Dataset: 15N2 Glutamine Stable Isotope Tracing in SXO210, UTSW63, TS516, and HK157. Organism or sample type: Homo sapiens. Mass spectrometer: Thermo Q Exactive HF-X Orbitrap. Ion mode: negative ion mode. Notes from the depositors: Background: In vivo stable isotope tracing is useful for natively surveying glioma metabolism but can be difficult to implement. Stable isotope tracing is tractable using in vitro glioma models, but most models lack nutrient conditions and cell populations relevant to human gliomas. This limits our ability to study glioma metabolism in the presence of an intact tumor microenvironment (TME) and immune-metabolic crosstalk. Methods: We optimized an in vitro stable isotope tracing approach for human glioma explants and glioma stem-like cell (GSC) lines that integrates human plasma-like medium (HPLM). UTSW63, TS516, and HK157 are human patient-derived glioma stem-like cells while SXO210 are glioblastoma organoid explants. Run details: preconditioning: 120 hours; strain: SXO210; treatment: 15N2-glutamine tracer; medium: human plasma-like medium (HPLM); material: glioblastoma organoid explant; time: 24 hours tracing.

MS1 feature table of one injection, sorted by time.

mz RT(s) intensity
142.051 514 9.4e5
161.058 514 9.1e5
98.025 514 2.9e5
351.078 514 2.7e5
250.031 514 2.0e5
96.977 514 1.8e5
345.070 514 1.5e5
373.060 514 1.4e5
389.034 514 1.4e5
281.248 514 9.0e4
155.037 514 8.0e4
182.043 515 1.0e6
198.017 515 4.2e5
241.012 515 1.8e5
171.139 515 9.8e4
109.041 515 6.3e4
116.071 516 7.0e5
121.026 516 4.7e5
121.026 516 3.8e5
301.065 516 2.3e5
338.984 516 1.9e5
121.020 516 1.7e5
264.046 516 1.6e5
280.020 516 1.4e5
201.040 516 1.2e5
244.965 516 7.2e4
133.027 517 6.6e5
115.003 517 2.0e5
340.924 517 1.2e5
366.014 517 9.1e4
77.040 518 6.3e5
165.002 518 4.7e5
218.067 518 2.6e5
154.012 518 1.8e5
80.012 518 9.2e4
336.898 520 3.1e5
132.032 520 2.5e5
158.970 520 2.5e5
181.009 520 1.9e5
86.025 520 1.3e5
157.050 520 1.2e5
269.248 520 6.3e4
366.986 521 2.0e5
416.961 521 1.4e5
174.954 521 1.3e5
406.902 521 1.2e5
344.005 521 1.0e5
335.902 521 9.7e4
164.011 522 1.1e6
215.067 522 7.7e5
77.040 522 6.9e5
351.012 522 4.3e5
291.083 522 3.0e5
173.045 522 2.1e5
333.023 522 1.0e5
139.975 522 7.3e4
258.921 523 3.7e5
115.076 523 3.4e5
121.040 523 1.8e5
276.931 523 1.5e5
257.925 523 1.0e5
134.047 523 9.8e4
165.026 524 6.3e5
144.066 524 2.5e5
284.978 524 2.1e5
120.035 524 1.5e5
100.004 524 1.3e5
110.025 524 8.8e4
165.031 525 7.8e5
353.028 525 7.3e5
189.053 525 6.8e5
187.001 525 3.9e5
166.024 525 3.9e5
145.050 525 3.6e5
121.037 525 2.3e5
108.022 525 1.5e5
117.056 525 1.1e5
170.046 525 1.1e5
164.462 525 1.0e5
164.728 525 9.8e4
121.004 526 1.1e6
165.035 526 5.3e5
313.053 526 2.8e5
262.955 526 7.7e4
165.002 528 4.6e5
166.063 528 2.7e5
269.004 528 1.3e5
202.975 528 1.3e5
121.032 529 7.9e5
165.006 529 6.2e5
165.036 529 4.5e5
225.209 529 3.9e5
139.981 529 1.8e5
139.007 529 1.1e5
301.046 530 8.7e5
256.236 530 3.2e5
304.018 530 1.8e5
318.986 530 1.4e5
326.000 530 1.4e5
164.463 530 1.2e5
165.578 530 1.2e5
281.030 531 3.5e5
303.013 531 3.4e5
276.121 531 1.2e5
142.016 531 1.1e5
95.025 531 1.1e5
94.994 531 1.1e5
257.114 532 1.0e6
77.040 532 9.3e5
217.989 532 6.5e5
125.024 532 6.4e5
360.010 532 5.6e5
225.211 532 5.4e5
237.989 532 2.5e5
223.028 532 1.9e5
341.974 532 1.4e5
129.032 532 1.2e5
129.038 532 1.1e5
77.797 532 1.0e5
320.075 533 7.2e5
222.015 533 6.8e5
165.036 533 6.5e5
297.106 533 5.6e5
121.027 533 4.9e5
141.019 533 3.1e5
119.037 533 2.8e5
438.984 533 2.3e5
313.080 533 1.8e5
445.082 533 1.8e5
205.052 533 1.6e5
126.019 533 1.4e5
165.897 533 1.3e5
123.009 533 1.2e5
218.986 533 9.4e4
84.991 533 8.5e4
282.033 534 7.7e5
225.061 534 4.1e5
359.119 534 3.1e5
295.966 534 3.0e5
221.012 534 2.9e5
326.961 534 1.5e5
85.029 534 1.5e5
97.029 534 1.4e5
78.960 534 1.3e5
164.148 534 1.2e5
271.105 534 1.1e5
121.005 536 1.0e6
154.062 536 8.0e5
261.059 536 5.2e5
229.011 536 4.9e5
99.009 536 4.3e5
124.007 536 3.8e5
248.983 536 3.1e5
341.999 536 2.7e5
265.083 536 2.4e5
253.009 536 2.2e5
253.050 536 1.7e5
189.040 536 1.7e5
111.009 536 1.6e5
247.022 536 1.2e5
110.025 536 1.0e5
80.012 536 8.2e4
108.021 536 7.6e4
179.013 537 3.6e5
239.008 537 2.0e5
179.061 537 1.6e5
164.437 537 6.7e4
558.064 538 3.9e5
160.949 538 1.4e5
165.007 539 5.4e5
165.002 539 4.5e5
175.038 539 3.7e5
143.035 539 2.5e5
121.022 539 1.5e5
163.004 539 1.3e5
94.995 539 1.2e5
165.037 540 2.9e5
199.170 540 2.0e5
165.045 540 1.5e5
349.094 540 1.5e5
315.041 540 1.3e5
117.056 540 1.3e5
406.902 540 9.9e4
79.957 540 9.6e4
131.035 541 3.5e5
281.248 541 7.4e4
100.985 542 2.9e5
166.018 542 2.2e5
265.019 542 1.4e5
342.996 542 1.2e5
100.004 542 1.2e5
156.030 542 8.4e4
139.975 542 7.8e4
246.981 542 7.8e4
127.040 542 5.6e4
352.997 544 7.1e5
165.010 544 5.8e5
165.027 544 5.4e5
208.934 544 4.2e5
157.050 544 1.4e5
183.027 544 8.2e4
89.009 544 6.0e4
333.059 545 9.8e5
356.992 545 3.4e5
323.028 545 3.3e5
159.030 545 3.1e5
121.026 545 2.5e5
165.034 545 2.4e5
351.997 545 1.1e5
227.201 546 1.2e5
220.944 546 9.6e4
241.217 546 8.6e4
165.578 546 8.4e4
167.997 547 5.0e5
225.007 547 3.2e5
613.139 547 2.1e5
154.966 547 9.9e4
140.035 547 6.4e4
197.958 547 5.9e4
297.243 547 5.4e4
445.053 548 2.9e5
194.016 548 1.6e5
147.946 548 1.4e5
194.017 548 1.4e5
193.962 548 1.1e5
355.995 548 6.8e4
428.919 548 6.3e4
300.493 548 6.1e4
364.011 549 5.6e5
369.982 549 4.0e5
385.957 549 2.0e5
446.049 549 2.0e5
461.081 549 1.8e5
268.916 549 1.8e5
402.922 549 1.7e5
272.964 549 1.2e5
476.074 549 1.1e5
78.946 549 1.0e5
132.868 549 7.2e4
127.001 549 6.1e4
84.009 549 5.8e4
72.498 549 5.5e4
347.003 550 7.8e5
291.083 550 7.5e5
398.955 550 6.0e5
250.993 550 4.0e5
342.956 550 2.5e5
618.085 550 2.3e5
360.970 550 1.9e5
356.999 550 1.5e5
380.945 550 1.4e5
266.967 550 1.2e5
190.972 550 1.2e5
539.981 550 1.0e5
332.931 550 1.0e5
248.965 550 9.7e4
78.972 550 8.7e4
194.063 550 8.5e4
384.912 550 6.8e4
224.023 550 6.7e4
228.957 552 4.4e5
77.040 552 3.7e5
348.998 552 3.5e5
302.533 552 1.8e5
420.933 552 1.2e5
628.056 552 1.0e5
350.941 552 8.3e4
73.029 553 4.7e5
431.070 553 1.9e5
247.967 553 1.0e5
116.972 553 9.0e4
200.954 553 8.9e4
149.944 553 7.5e4
155.038 553 7.2e4
246.973 553 7.2e4
185.082 553 6.0e4
165.579 553 5.8e4
121.005 554 5.4e5
289.140 554 1.7e5
323.037 554 1.5e5
399.010 554 1.0e5
156.994 554 6.6e4
187.025 555 1.1e5
154.975 555 9.0e4
96.977 555 7.9e4
269.248 555 7.7e4
262.955 555 7.2e4
241.217 555 6.0e4
129.019 556 3.4e5
103.040 556 1.4e5
395.038 556 6.2e4
133.014 556 5.8e4
256.991 556 5.7e4
213.186 556 5.5e4
426.022 557 4.6e5
347.039 557 3.6e5
166.025 557 2.4e5
328.981 557 2.1e5
251.003 557 1.1e5
193.014 557 9.2e4
326.989 557 8.1e4
341.999 557 8.1e4
181.014 558 3.5e5
122.025 558 2.2e5
270.968 558 1.0e5
384.966 558 7.4e4
164.463 558 7.1e4
115.015 558 5.2e4
165.003 560 2.9e5
125.900 560 2.3e5
306.989 560 1.6e5
138.980 560 8.3e4
173.045 560 6.1e4
109.041 561 3.3e5
121.025 561 2.1e5
189.051 561 8.1e4
322.044 561 8.0e4
197.012 561 7.4e4
158.126 561 5.8e4
265.148 562 2.9e5
341.025 562 1.8e5
72.993 562 1.7e5
98.974 562 9.0e4
297.153 562 9.0e4
177.040 562 8.0e4
344.998 562 7.7e4
125.024 562 7.1e4
174.947 563 1.1e6
337.000 563 4.5e5
267.029 563 4.1e5
234.913 563 3.6e5
121.026 563 2.8e5
356.999 563 2.6e5
216.928 563 1.6e5
254.913 563 1.2e5
232.902 563 1.0e5
289.115 563 9.9e4
314.905 563 9.2e4
179.035 563 8.5e4
259.099 563 8.3e4
200.943 563 7.9e4
236.902 563 7.0e4
185.118 563 6.1e4
262.996 563 5.4e4
252.924 564 4.8e5
178.972 564 4.0e5
194.946 564 3.6e5
160.025 564 2.0e5
414.977 564 1.5e5
330.901 564 1.3e5
170.997 564 1.2e5
78.961 564 1.0e5
176.936 564 1.0e5
258.946 564 8.1e4
96.967 564 8.0e4
166.015 564 7.5e4
312.891 565 1.5e5
96.987 565 1.5e5
303.003 565 1.5e5
322.986 565 1.5e5
164.940 565 1.1e5
159.066 565 9.0e4
157.994 565 8.1e4
155.037 565 8.0e4
519.052 565 7.9e4
156.993 565 6.9e4
259.014 565 6.7e4
175.946 565 5.7e4
346.993 567 7.3e5
121.054 567 5.2e5
378.981 567 2.2e5
116.959 567 9.1e4
300.491 567 7.7e4
300.978 567 7.4e4
326.982 567 6.2e4
237.124 567 5.6e4
121.053 568 2.3e5
96.952 568 1.5e5
139.007 568 9.8e4
356.898 568 9.7e4
308.057 568 8.2e4
260.910 568 8.0e4
136.040 568 6.4e4
284.978 569 1.3e5
298.069 569 1.0e5
362.996 569 9.1e4
324.983 569 8.2e4
394.955 569 7.8e4
164.994 569 7.5e4
168.050 569 5.3e4
101.024 570 6.5e5
173.009 570 1.4e5
152.002 570 5.8e4
238.108 570 5.8e4
154.928 570 5.7e4
161.009 571 1.8e5
199.001 571 9.0e4
367.010 571 7.8e4
141.056 571 7.2e4
191.020 572 1.5e5
